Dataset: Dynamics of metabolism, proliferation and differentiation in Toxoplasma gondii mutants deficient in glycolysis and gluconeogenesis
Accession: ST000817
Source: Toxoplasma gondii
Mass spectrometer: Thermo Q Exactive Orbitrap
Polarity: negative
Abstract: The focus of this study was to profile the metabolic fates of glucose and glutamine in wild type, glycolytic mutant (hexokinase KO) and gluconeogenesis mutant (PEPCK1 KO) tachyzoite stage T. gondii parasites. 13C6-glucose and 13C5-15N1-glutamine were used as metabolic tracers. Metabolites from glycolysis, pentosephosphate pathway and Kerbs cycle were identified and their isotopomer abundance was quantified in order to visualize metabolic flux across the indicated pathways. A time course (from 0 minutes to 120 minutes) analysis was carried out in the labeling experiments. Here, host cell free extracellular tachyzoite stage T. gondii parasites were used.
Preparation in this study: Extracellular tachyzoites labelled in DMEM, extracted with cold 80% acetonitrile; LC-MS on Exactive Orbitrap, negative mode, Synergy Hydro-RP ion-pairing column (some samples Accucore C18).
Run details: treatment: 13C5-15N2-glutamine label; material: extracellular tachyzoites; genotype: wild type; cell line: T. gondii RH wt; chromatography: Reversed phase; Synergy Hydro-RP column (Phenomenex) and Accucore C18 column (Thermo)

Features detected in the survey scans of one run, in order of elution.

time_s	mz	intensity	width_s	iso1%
1037	135.019	4.3e4	2	-
1037	803.566	3.7e4	2	-
1037	167.034	3.6e4	4	-
1037	137.917	4.0e4	3	-
1037	259.772	3.5e4	7	-
1037	123.019	3.4e4	3	-
1038	270.943	8.9e4	35	-
1038	327.254	4.3e4	3	-
1038	115.003	3.9e4	1	-
1038	591.464	3.7e4	3	-
1038	199.061	3.6e4	5	-
1038	469.139	5.0e4	6	-
1038	125.023	3.8e4	3	-
1038	130.086	3.7e4	5	-
1038	832.608	3.6e4	4	-
1038	215.009	5.6e4	2	-
1038	155.070	5.3e4	6	-
1038	241.144	3.8e4	9	-
1039	364.005	5.2e4	1	-
1039	168.029	4.3e4	2	-
1039	180.077	3.8e4	2	-
1039	226.830	3.8e4	3	-
1039	325.217	3.4e5	5	23
1039	792.976	6.5e4	4	-
1039	299.096	5.8e4	5	-
1039	170.943	4.6e4	7	-
1039	520.259	3.6e4	5	-
1039	494.297	7.7e4	9	-
1039	311.223	4.6e4	7	-
1039	283.192	4.2e4	12	-
1039	279.233	3.8e4	4	-
1039	512.336	3.7e4	11	-
1040	134.046	1.0e5	153	-
1040	269.176	3.7e4	7	-
1040	135.970	3.1e5	60	-
1040	495.300	4.7e4	3	-
1040	300.263	3.7e4	6	-
1040	850.561	7.8e4	3	51
1040	641.540	6.3e4	4	-
1040	230.986	4.3e4	3	-
1040	270.798	3.7e4	1	-
1040	838.546	3.5e4	2	-
1040	349.206	1.1e5	16	-
1040	804.577	5.2e4	4	-
1040	165.041	5.0e4	4	-
1040	167.070	4.3e4	7	-
1041	255.233	3.7e4	3	-
1041	130.086	3.6e4	2	-
1041	642.320	3.5e4	2	-
1041	626.557	5.0e4	2	-
1041	166.050	4.0e4	5	-
1041	139.039	3.8e4	2	-
1041	239.060	3.5e4	6	-
1041	137.023	1.6e5	168	-
1041	152.886	6.1e4	1	-
1041	133.922	3.9e4	11	-
1041	215.129	3.9e4	7	-
1041	135.019	3.5e4	2	-
1041	183.102	5.0e4	6	-
1041	187.061	4.7e4	11	-
1041	193.086	3.9e4	3	-
1042	333.220	4.6e4	2	-
1042	534.202	3.9e4	3	-
1042	535.196	3.5e4	2	-
1042	328.980	4.5e4	7	-
1042	252.852	4.4e4	4	-
1042	215.009	5.7e4	1	-
1042	295.095	4.5e4	3	-
1043	377.201	4.9e4	4	-
1043	257.212	4.9e4	6	-
1043	212.979	4.7e4	10	-
1043	162.981	4.7e4	9	-
1043	193.035	4.4e4	5	-
1043	152.886	6.6e4	2	-
1043	158.081	3.8e4	5	-
1043	355.959	3.8e4	2	-
1044	494.970	7.7e4	22	-
1044	225.113	4.9e4	7	-
1044	285.244	4.1e4	3	-
1044	181.071	3.4e4	4	-
1044	317.841	4.3e4	2	-
1044	241.108	4.0e4	2	-
1044	569.329	3.9e4	8	-
1044	229.144	3.7e4	5	-
1044	673.482	3.5e4	6	-
1045	337.206	1.6e5	13	-
1045	204.077	1.3e5	92	-
1045	367.265	1.1e5	8	27
1045	568.354	5.2e4	2	-
1045	393.260	5.2e4	9	-
1045	337.142	4.5e4	3	-
1045	392.258	3.7e4	4	-
1045	278.829	3.5e4	4	-
1045	169.025	1.9e5	34	-
1045	121.003	6.2e4	29	-
1045	212.999	5.9e4	7	-
1045	169.050	5.1e4	1	-
1045	101.980	5.7e4	7	-
1045	133.013	4.2e4	10	-
1046	184.991	5.1e4	2	-
